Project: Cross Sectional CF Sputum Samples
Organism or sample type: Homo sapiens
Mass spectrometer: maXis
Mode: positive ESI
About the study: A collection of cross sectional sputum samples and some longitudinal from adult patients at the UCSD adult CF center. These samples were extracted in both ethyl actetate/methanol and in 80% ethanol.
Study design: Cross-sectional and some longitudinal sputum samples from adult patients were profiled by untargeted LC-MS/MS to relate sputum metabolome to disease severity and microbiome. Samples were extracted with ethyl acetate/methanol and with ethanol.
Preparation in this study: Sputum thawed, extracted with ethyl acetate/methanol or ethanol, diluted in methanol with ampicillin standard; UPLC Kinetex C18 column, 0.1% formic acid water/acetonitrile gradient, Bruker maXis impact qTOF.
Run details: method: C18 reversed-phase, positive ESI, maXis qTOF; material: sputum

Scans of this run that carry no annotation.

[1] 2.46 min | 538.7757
# intense
155.0680	127.0705	252.1245	461.7400
# moderate
462.2328	538.7699	244.1221	349.1873	128.0754	129.0862	388.7365	436.7069	462.7515	52.9668	101.0874	156.0732	286.0882	357.1729	495.2338	388.7051	356.1907	444.7657	510.2593	86.0767	355.6806	485.2620	253.1376	337.1136

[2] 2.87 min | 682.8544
# intense
127.0710	155.0676	252.1246	157.0854	244.1202	185.0815
# moderate
388.7008	629.6667	349.1841	681.3364	681.0287	625.3608	623.3535	98.0425	226.1036	350.1754	389.1967	380.7072	584.2973	439.1720	296.1799	608.2849	424.7216	597.6644	651.2562	428.2399	446.2361	479.2296

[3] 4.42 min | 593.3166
# intense
277.1114	249.1140	132.0880	120.0648
# moderate
399.2491	235.1082	102.0365	301.1300	245.1788	512.2557	277.1499	514.2608	390.1887	371.2222	201.1138	409.7351	172.1040	244.1581	274.1189	342.2014	214.0794	183.1382	511.2708	170.0704	418.2493	278.1183	583.9750	86.0756

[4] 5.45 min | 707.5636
# intense
365.2729
# moderate
366.2753	307.2655	262.2069
# faint
126.0367	299.2999	367.2790	240.2233

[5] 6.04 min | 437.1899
# intense
437.1887
# moderate
303.1107	122.0408	119.0698	103.0371	227.0453	336.1531	84.0777	327.2209	209.9544	217.0419	145.0716	120.0742	304.1118	86.0786	277.1389	135.0660	197.1107	297.2383	194.9230	218.9910	337.0978	325.0531	379.1543	286.9979	357.1744	240.2104	287.0249

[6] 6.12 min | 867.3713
# intense
453.1652	454.1667
# moderate
455.1643	393.3046	456.1624	437.1936	453.2266	136.0618
# faint
161.0616	360.4430	443.7895	406.1736	441.3054	373.9851

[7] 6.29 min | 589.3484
# intense
289.1380	120.9406
# moderate
190.9434	290.1380	208.9529	341.1303	307.1512	342.1288	156.9550	213.9569	289.1863	285.1778	172.9312	284.1755	122.9364	154.9229	292.8921	254.7257	325.1136	443.0730	178.1122	172.9681	121.0142	359.3074	101.8637	305.1107	549.2972	138.9520

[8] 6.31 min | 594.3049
# intense
311.1194
# moderate
312.1220	142.9236	313.1167	337.2596	329.1286	313.1671
# faint
209.1311	160.9352	486.1595	386.2237	193.0398	158.9113	190.9408	154.9984	289.1356	361.1449	206.9832	292.8806	331.1235	264.2395	273.1944	291.1367	136.9043	443.0600	122.9384	144.8967	263.2290

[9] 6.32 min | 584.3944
# intense
284.1814
# moderate
286.1932	286.1696	120.9383	323.0986	289.1570	110.9996	172.9289	93.0585	285.2455	433.1368	136.9066	287.1457	288.1235	461.0780	359.1295	150.1266	287.1760	149.1247	285.1866	307.1454	341.1169	301.2028	321.1220	340.1446	337.1557	393.9821	307.1698

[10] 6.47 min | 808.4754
# intense
542.3193	483.2473
# moderate
543.3234	146.9687	184.0629	359.2509	484.2504	337.2697	544.2591	485.2505	544.3228
# faint
211.0360	86.0778	435.2790	541.6880	221.1084	207.9898	236.9555	136.9184	542.2388	479.7512	481.3418	336.8423	486.2083	543.2576	339.2729	546.2497	282.0251

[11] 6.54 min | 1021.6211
# intense
520.3388	542.3201
# moderate
521.3414	543.3297	184.0613	483.2392	544.3276	104.0935	185.1073	502.3289	509.1970	522.3366	496.5812	297.1901	522.3843	357.1591	543.3917	258.1321	271.1088	157.0846	366.3316	1006.0052	484.2574	508.2436	787.2109	885.8712	477.8674	696.1923

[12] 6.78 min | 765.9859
# intense
518.3211
# moderate
519.3206	104.0901	459.2462	496.3347	460.2550	421.3404	520.3293	518.0352	524.2764	521.3372	250.9516	497.3304
# faint
368.9771	163.9914	661.2686	515.8127	522.3574	569.2441	627.5070	496.3911	576.2744	274.1287	373.3048	478.3415	549.0974	184.0620	227.9808

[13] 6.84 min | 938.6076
# intense
544.3336
# moderate
545.3374	485.2591	546.3410	486.2600
# faint
146.9693

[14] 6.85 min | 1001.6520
# intense
522.3536	523.3555	184.0620
# moderate
480.3070	524.3566	339.2837	544.3373	518.3162	104.0919	545.3288	504.3458
# faint
481.3132	504.3322	185.0668	522.2932	462.2948	524.2674	502.2983

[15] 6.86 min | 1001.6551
# intense
522.3527	184.0623	523.3554	480.3052
# moderate
339.2827	481.3074	524.2685	544.3393	504.3412	524.3602	462.2990
# faint
185.0667	518.3170	442.2242	340.2841	545.3436	419.2499	459.2550	184.0928	482.3015	496.3358	519.3296	502.2905	463.2904

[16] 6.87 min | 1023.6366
# intense
544.3337	545.3391
# moderate
502.2871	547.2812	485.2643	496.3376	524.2725	503.2943	522.3506	497.3322	546.2782	518.3143	546.3389	523.3603	184.0605	505.3420	459.2505	498.3386	568.2589	522.7388	103.0431	104.0912	577.1490	278.1986	625.3225	1020.5783	504.2968	460.2334

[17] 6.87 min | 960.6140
# intense
480.3052	339.2814
# moderate
522.3498	481.3083	184.0602	462.2958	340.2889	482.3116	438.2906	544.3320	524.2677	523.3572	485.2602	463.2970
# faint
482.2491	198.0439	518.3235	502.2984	486.2675	266.2762	341.2878	86.0767	444.2791	185.9928

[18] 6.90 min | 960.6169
# intense
522.3524
# moderate
480.3082	523.3575	184.0624	339.2819	438.2934	481.3078	524.2695	104.0909	482.2636	462.2908	504.3325	544.3439	483.3670	545.3401
# faint
439.2997	524.3551	482.3573	464.3282	154.9961	463.3010	525.3633	156.0051	570.3163	561.3131

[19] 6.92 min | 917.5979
# intense
480.3044	544.3370	482.3599	339.2808	438.2911
# moderate
545.3391	104.0910	439.3023	504.3367	544.4431	481.3011	543.3319	482.4504	120.0742	677.9869	483.4333	900.3079	105.0937	222.0584	482.2932	282.2823	341.3083	462.3055	580.7752	618.2593	284.2899	358.1670	431.9302

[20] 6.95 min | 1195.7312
# intense
544.3359	545.3342
# moderate
104.0883	522.3542	485.2601	546.3431	1067.6799	561.3043	548.1945	184.0596	1133.6393	544.4308	502.3441	549.4332	548.5762	595.3529	1065.6737	485.2010	1157.6296	482.3502	493.5344	483.3680	603.3001	785.3947	900.6900	1156.6019	978.4677
# faint
454.6939

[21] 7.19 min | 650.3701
# intense
339.1514
# moderate
142.9241	340.1523	357.1610	342.1468	317.1664	358.1754	341.1481	122.9391	144.9183	241.1109	263.0583
# faint
359.1562	264.2688	313.1675	120.9363	177.1029	343.2758	355.2046	160.9404	471.1470	98.9827	184.0594	96.0339	233.0333	318.1546	193.0235	535.2345

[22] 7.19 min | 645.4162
# intense
317.1683	120.9397
# moderate
339.1515	318.1740	387.1662	351.1436	325.1354	213.8234	243.1185	277.0759	198.0915	497.2728	392.8824	165.0803	217.0887	341.2861	162.0343	289.1505	325.2286	363.2790	365.2938	517.2404	191.1636	208.9502	335.1759	388.1710	547.3705	130.0305

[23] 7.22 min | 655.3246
# intense
339.1517	340.1607	341.1478
# moderate
655.3207	357.1569	337.0984	204.0708	220.9962	357.1797	511.2945	164.9067	229.1079	284.2329	339.2694	417.6763	151.0222	538.2929	245.9257	343.2134	287.8372	334.4059	536.0077	340.2164	359.1346	471.2681	324.9563	471.1947	343.1729

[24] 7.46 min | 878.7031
# intense
184.0617
# moderate
878.7012	487.2857	547.3639	160.0237	367.1428	303.6959	379.1620	465.2371	817.5840	185.0684	477.1901	604.5700	816.5839	121.1595	175.0664	200.0916	479.1501	546.3547	552.2977	218.0066	262.0759	360.0166	519.3179	705.2914	822.0635	845.1588	237.0290

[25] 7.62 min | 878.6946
# intense
184.0612
# moderate
510.2957	511.2945	134.9875	264.2694	133.0701	185.0588	229.9844	252.2667	516.0388	154.9937	437.1974	439.1323	46.0554	563.2084	546.3434	196.0571	531.7819	666.8680	199.1956	590.4493	746.7345	679.4060	690.6547	424.7959	575.2266	331.1783	487.3620

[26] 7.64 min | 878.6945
# intense
184.0615
# moderate
104.0892	878.6989	80.9281	535.1611	136.0614	275.2655	145.0740	876.2893	164.9067	613.9124	876.1069	296.1631	568.2534	217.0537	649.1483	345.2309	353.2180	132.9715	352.1838	494.5637	583.2067	572.3685	138.0444	561.1298	279.9990	497.8007	530.2563

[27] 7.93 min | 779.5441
# intense
401.2636	184.0614	402.2636
# moderate
337.2683	226.9435	387.2370	288.9919	134.9898	402.1613	184.8750	338.2121	344.7584	277.9438	314.0760	424.3209	302.8168	256.8118	600.5056	244.0899	304.8925	337.2038	427.2456	220.9401	374.0237	484.2338	184.0892	403.2693	483.2325

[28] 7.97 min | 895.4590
# intense
401.2613
# moderate
402.2673	515.2596	142.9386	354.8860	220.2194
# faint
514.1704	87.9555	467.2542	513.3503	517.2402	893.7579	475.1986	495.0630	349.1942	417.2251	518.1041	725.6395	142.9196	457.1808	535.2205	298.0166	399.1764	697.5936	228.8008	314.7560	477.1907	430.7036

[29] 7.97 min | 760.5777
# intense
184.0628	185.0611
# moderate
264.2590	381.3248	114.0408	454.2780	366.1604	381.2744	401.2645	402.2705	386.2357	98.9669	338.4018	405.1243	504.3326	126.0351	371.0802	757.5460	638.4547	134.9896	314.9994	339.2874	403.2578	337.2663	519.5032	265.2618	589.8355	111.1191

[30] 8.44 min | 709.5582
# intense
353.2605	379.2776
# moderate
380.2780	349.2050	184.0650	354.2644	355.2702	185.0620	379.3215	350.2134	353.3112
# faint
184.0972	326.6534	186.0987	249.9292	383.2568	403.1662	343.1826	707.4203	250.0706	429.2955	187.0763	403.2021	204.0139	526.4316	361.2003	186.0750	304.9235

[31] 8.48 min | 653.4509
# intense
349.2044	267.1141	323.1773	350.2087	219.1625
# moderate
349.0347	497.2863	90.8640	247.9939	337.1009	323.2147	503.2800	545.2380	338.1096	336.1313	649.4623	351.2033	184.8884	324.2292	164.1137	271.0599	296.1460	527.2898	219.2088	373.2742	651.3686	269.7425	353.2492

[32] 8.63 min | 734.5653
# intense
184.0610
# moderate
86.0787	375.2088	379.2746	349.3284	492.5546	161.0692	307.2854	222.8829	392.9577	429.3027	268.9564	389.2818	325.2069	327.1714	441.2137	412.0121	60.9353	183.0495	209.2034	337.1126	186.0659	184.1082	276.0975	343.1915	422.6724	496.3405	255.0468

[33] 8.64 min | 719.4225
# intense
719.4259
# moderate
184.0623	664.4727	307.1230	540.4725	539.4742	337.2632	511.0652	185.0628	308.9567	86.0804	499.1366	307.0831	314.1781	361.2851	445.3696	361.1759	622.4084	717.3530	595.8912	347.2506	364.1853	328.9247	205.1485	660.2877	267.1238	412.9848	537.4907

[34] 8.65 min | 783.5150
# intense
184.0622	725.5538	666.4790
# moderate
726.5620	542.4921	668.4983	780.5473	723.5447	185.1075	724.5365	338.3033	667.4803	447.3688	550.6172	111.0961	185.0588	405.2767	599.4897	160.8068	179.0317	231.0468	466.5415	781.5026	375.2047	448.3575	727.5745	231.1254	377.2554

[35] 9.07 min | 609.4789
# intense
327.2200
# moderate
328.2245	313.2633	553.3704	283.2565	97.0851	242.8459	463.2027	264.8349	107.0740	309.2819	454.3040	109.0914	163.1321	140.0583	234.0117	329.0870	340.2148	211.0332	280.2552	296.2522	291.1350	479.2857
# faint
330.0687	184.0622	607.6535	281.2579	401.3006

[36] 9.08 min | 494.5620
# intense
494.5612
# moderate
124.9208	492.5500	270.3099	441.2178	234.0695	231.0257	365.2973	211.1343	110.0508	363.1666	80.9281	184.0607	160.1143	283.2618	326.1724	138.8937	307.1079	450.4858	177.1480	363.1951	147.0612	181.0484	240.2629	276.1238	306.1886	449.2420	437.1642

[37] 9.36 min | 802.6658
# intense
184.0618
# moderate
621.4778	802.6712	146.9653	185.0629	315.7729	455.1688	203.9573	283.9937	800.5311	102.9302	184.0960	50.0286	590.7732	201.1533	503.2445	185.1238	621.5212	482.8786	622.4850	745.4830	489.9504	477.0818	328.9933	635.8060	189.0585	265.9036	783.5573

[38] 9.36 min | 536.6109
# intense
536.6069
# moderate
157.0749	206.8835	270.3012	236.1179	134.9898	89.0405	185.1048	333.2147	348.1070	198.9825	209.0653	158.9567	362.0754	276.0842	155.0928	282.2673	534.5453	355.0550	533.3372	124.9195	203.0526	513.3915	270.2653	391.2138	444.7449	282.3124	447.3564

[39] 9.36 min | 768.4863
# intense
184.0633	768.4932
# moderate
625.5131	163.9966	46.9696	184.1040	91.0385	453.3398	337.2653	151.1297	180.1187	197.0009	168.0207	168.0388	115.0581	241.1296	443.2453	185.0615	276.1437	302.0009	729.4918	177.0555	398.2916	561.4926	133.0931	653.4811	282.8371	392.4061

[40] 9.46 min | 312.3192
# intense
256.2534	257.2598	312.3175
# moderate
149.0476	147.0624	105.0168	106.0478	253.1359	120.0656	122.0672	148.0707	131.0687	256.0988	150.0806	230.1287	133.9961	209.0998	88.0564	130.1054	183.0818	310.2931	123.1062	133.0840	172.0727	200.0552	223.7652	102.0727	108.0721

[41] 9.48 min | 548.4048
# intense
119.9872	453.8042	376.3929	377.3837	352.8708	325.2181	243.9315	203.0639	210.1072	519.9117	181.0672	525.4701	268.2656	398.0021	531.3879	153.1135	204.0481	231.0741	233.0214	323.1528	382.1565	405.2649	138.8961	282.2690	407.2442	433.0259	476.3830	264.2561

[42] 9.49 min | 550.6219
# intense
550.6238
# moderate
376.3948	95.0660	233.1093	395.3992	237.2005	347.1766	427.3113	82.9312	548.6180	181.0297	284.1726	122.9761	298.3000	267.2116	286.8397	298.3396	411.3504	548.4178	363.0747	121.0851	377.3875	476.3872	507.5705	133.0702	216.0619	406.0775	270.3208

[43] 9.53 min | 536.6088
# intense
536.6117
# moderate
282.2716	284.2889	249.0598	262.0988	111.0251	257.2679	359.3423	308.1540	181.0005	241.8589	272.9620	254.2729	279.2016	534.8584	368.8556	404.9451	476.5050	283.2822	281.3023	298.3434	488.2539	285.0852	504.2712	139.0720	192.1658	206.8858	271.3091

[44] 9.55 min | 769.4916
# intense
184.0613	163.9975
# moderate
340.2922	729.4828	311.2572	769.4969	133.0910	460.0938	120.9589	167.9926	625.5150	81.0463	84.0596	185.0672	192.9548	194.9908	249.2481	304.9344	628.5344	117.0781	228.9878	337.2662	199.1426	167.9745	274.9758	630.4995	312.9957	467.3712

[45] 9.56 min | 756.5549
# intense
184.0617
# moderate
185.0675	121.0896	85.0799	366.1357	137.1188	131.0597	176.1256	99.0620	339.2829	116.0670	718.5256	175.1213	195.1814	124.9885	200.1059	320.2506	93.0530	220.0517	337.2625	264.2563	338.2782	364.3071	389.2839	515.4750	553.4989	618.3738	754.5672

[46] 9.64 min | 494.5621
# intense
494.5606
# moderate
242.2773	98.0828	251.0367	299.1572	241.0924	80.9281	90.9607	213.2133	305.1630	478.5284	209.1801	302.1112	474.3845	121.0894	283.2603	286.3044	329.1481	164.9373	367.2303	441.2049	133.0838	241.1448	309.1523	310.7938	364.1624	431.4757	303.1314

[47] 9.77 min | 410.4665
# intense
410.4648
# moderate
186.2220	301.1331	215.2500	135.1005	127.0617	264.2525	130.0530	149.0130	188.9981	242.2863	110.9640	184.8774	270.2681	140.0581	226.9432	363.1385	190.0080	357.2040	313.1637	304.1288	375.3391	302.1490	404.9601	354.3506	298.2980	158.9565	175.0136

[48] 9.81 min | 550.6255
# intense
550.6230
# moderate
298.3038	286.9877	98.0828	277.0196	296.3178	266.2796	329.1842	464.5254	211.0764	167.0453	140.8876	245.0908	260.1035	376.4002	439.2654	184.8803	196.1557	256.2512	269.2235	233.0606	255.1545	263.1744	385.2637	548.2360	548.5695	176.0568	299.1263

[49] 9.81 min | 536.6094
# intense
536.6086
# moderate
282.2708	283.2698	311.0743	350.3804	242.9511	149.0083	534.5810	184.8736	252.9270	133.0678	191.0124	305.0103	530.5263	401.0654	223.1558	284.2630	180.1293	276.2261	357.8509	534.8989	364.4394	391.2816	284.3156	470.2198	417.3065	135.0082	270.3045

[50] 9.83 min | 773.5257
# intense
773.5247	628.5201	361.2708	163.9940	390.2766
# moderate
387.2859	133.0884	93.0490	115.0623	216.9160	205.1029	729.4882	173.1470	185.0695	157.1096	638.1788	125.1128	741.7286	339.2802	362.2757	388.7874	133.0690	361.3190	635.3145	650.4960	149.1151	413.2554	755.5657

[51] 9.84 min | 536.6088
# intense
536.6100	282.2680
# moderate
284.2845	281.2911	284.3301	270.3145	225.1083	237.8898	197.0158	356.8513	139.0272	102.0746	254.2395	155.1323	260.0363	406.1856	423.3712	227.0902	283.2952	205.1343	301.9731	389.1756	184.8792	256.2712	266.2699	177.0660	242.8428	411.2696
